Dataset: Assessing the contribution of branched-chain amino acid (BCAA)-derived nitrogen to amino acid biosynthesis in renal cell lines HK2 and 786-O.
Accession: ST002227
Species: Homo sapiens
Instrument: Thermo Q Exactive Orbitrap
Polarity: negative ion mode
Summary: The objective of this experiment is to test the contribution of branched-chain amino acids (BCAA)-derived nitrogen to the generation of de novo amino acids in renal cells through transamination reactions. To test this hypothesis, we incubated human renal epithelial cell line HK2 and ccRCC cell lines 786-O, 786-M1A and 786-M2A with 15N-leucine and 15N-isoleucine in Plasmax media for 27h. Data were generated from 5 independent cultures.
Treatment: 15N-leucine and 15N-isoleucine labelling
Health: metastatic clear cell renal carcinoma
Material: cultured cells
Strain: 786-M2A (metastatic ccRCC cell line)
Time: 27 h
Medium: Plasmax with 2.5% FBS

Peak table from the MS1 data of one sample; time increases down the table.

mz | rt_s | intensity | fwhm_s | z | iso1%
157.123 | 1271 | 8.6e5 | 8 | - | -
146.965 | 1273 | 6.5e5 | 26 | - | -
78.919 | 1273 | 2.2e5 | 9 | - | -
129.055 | 1273 | 1.8e5 | 27 | 1 | 8
98.024 | 1274 | 2.5e5 | 37 | - | -
80.917 | 1276 | 2.6e5 | 14 | - | -
105.936 | 1278 | 7.9e5 | 21 | - | -
107.934 | 1278 | 3.4e5 | 22 | - | -
78.919 | 1278 | 2.1e5 | 5 | - | -
76.970 | 1280 | 1.6e5 | 9 | - | -
235.121 | 1280 | 9.9e4 | 22 | - | -
355.187 | 1280 | 5.4e4 | 16 | - | -
286.238 | 1282 | 5.6e4 | 17 | - | -
121.029 | 1283 | 6.2e5 | 16 | - | -
80.917 | 1286 | 2.6e5 | 7 | - | -
157.123 | 1291 | 9.0e5 | 19 | - | -
80.917 | 1291 | 2.4e5 | 5 | - | -
76.970 | 1291 | 1.7e5 | 13 | - | -
123.902 | 1292 | 7.3e5 | 22 | - | -
78.919 | 1292 | 2.2e5 | 36 | - | -
144.975 | 1293 | 5.4e5 | 44 | - | -
167.851 | 1296 | 5.6e5 | 35 | - | -
142.917 | 1296 | 1.9e5 | 239 | - | -
165.894 | 1296 | 6.1e4 | 57 | - | -
157.123 | 1297 | 9.2e5 | 25 | - | -
85.029 | 1297 | 2.3e5 | 69 | - | -
337.905 | 1301 | 6.3e4 | 19 | - | -
80.917 | 1302 | 2.3e5 | 64 | - | -
129.092 | 1304 | 5.4e5 | 25 | - | -
248.973 | 1307 | 3.5e5 | 39 | - | -
205.159 | 1307 | 2.8e5 | 26 | - | -
76.970 | 1309 | 1.6e5 | 15 | - | -
98.024 | 1317 | 2.5e5 | 53 | - | -
341.868 | 1317 | 7.7e4 | 83 | - | -
76.970 | 1318 | 1.5e5 | 16 | - | -
129.092 | 1319 | 5.5e5 | 22 | - | -
118.918 | 1319 | 8.8e4 | 13 | - | -
107.934 | 1322 | 6.0e5 | 27 | - | -
96.969 | 1322 | 4.6e5 | 9 | - | -
157.123 | 1323 | 9.2e5 | 18 | - | -
129.092 | 1327 | 5.4e5 | 30 | - | -
116.928 | 1327 | 4.7e5 | 27 | - | -
78.919 | 1327 | 1.7e5 | 24 | - | -
76.970 | 1332 | 1.5e5 | 5 | - | -
171.968 | 1332 | 6.2e4 | 63 | - | -
144.975 | 1336 | 5.3e5 | 53 | - | -
96.969 | 1336 | 4.1e5 | 15 | - | -
308.882 | 1336 | 7.8e4 | 54 | - | -
107.934 | 1340 | 5.8e5 | 9 | - | -
95.980 | 1340 | 2.4e5 | 54 | - | -
83.036 | 1340 | 7.2e4 | 134 | - | -
96.969 | 1347 | 3.9e5 | 10 | - | -
146.024 | 1347 | 1.8e5 | 96 | 1 | 15
115.040 | 1350 | 2.0e5 | 103 | - | -
157.123 | 1351 | 9.5e5 | 18 | - | -
107.934 | 1351 | 5.5e5 | 9 | - | -
76.970 | 1353 | 1.6e5 | 22 | - | -
118.918 | 1353 | 1.1e5 | 7 | - | -
129.092 | 1357 | 4.9e5 | 15 | - | -
414.846 | 1358 | 5.6e4 | 140 | - | -
107.934 | 1360 | 6.3e5 | 10 | - | -
96.969 | 1362 | 3.6e5 | 9 | - | -
157.123 | 1364 | 9.3e5 | 13 | - | -
157.123 | 1369 | 9.1e5 | 9 | - | -
94.993 | 1369 | 2.9e5 | 9 | - | -
447.832 | 1371 | 6.0e4 | 31 | - | -
129.092 | 1372 | 5.5e5 | 14 | - | -
76.970 | 1372 | 1.5e5 | 18 | - | -
219.140 | 1372 | 5.2e4 | 12 | - | -
98.024 | 1373 | 2.4e5 | 44 | - | -
311.891 | 1373 | 8.0e4 | 116 | - | -
219.164 | 1376 | 8.9e4 | 382 | - | -
129.092 | 1377 | 5.3e5 | 9 | - | -
85.029 | 1377 | 2.3e5 | 56 | - | -
94.993 | 1379 | 2.5e5 | 11 | - | -
118.918 | 1379 | 9.2e4 | 9 | - | -
157.123 | 1384 | 9.4e5 | 14 | - | -
144.975 | 1390 | 5.0e5 | 14 | - | -
94.993 | 1392 | 2.6e5 | 6 | - | -
129.092 | 1394 | 5.5e5 | 8 | - | -
98.024 | 1394 | 2.2e5 | 44 | - | -
80.917 | 1394 | 1.7e5 | 30 | - | -
76.970 | 1395 | 1.5e5 | 7 | - | -
94.993 | 1397 | 2.1e5 | 5 | - | -
157.123 | 1401 | 9.5e5 | 18 | - | -
116.928 | 1401 | 3.4e5 | 40 | - | -
84.009 | 1402 | 5.2e5 | 233 | - | -
80.917 | 1402 | 1.5e5 | 32 | - | -
76.970 | 1403 | 1.5e5 | 6 | - | -
107.934 | 1404 | 5.8e5 | 87 | - | -
129.092 | 1407 | 5.6e5 | 10 | - | -
95.980 | 1410 | 2.5e5 | 32 | - | -
85.029 | 1411 | 2.2e5 | 22 | - | -
114.936 | 1411 | 2.0e5 | 142 | - | -
157.123 | 1414 | 9.6e5 | 44 | - | -
118.918 | 1414 | 6.0e4 | 7 | - | -
76.970 | 1416 | 1.6e5 | 6 | - | -
138.019 | 1417 | 5.1e5 | 424 | - | -
95.980 | 1419 | 2.2e5 | 9 | - | -
129.092 | 1420 | 5.6e5 | 36 | - | -
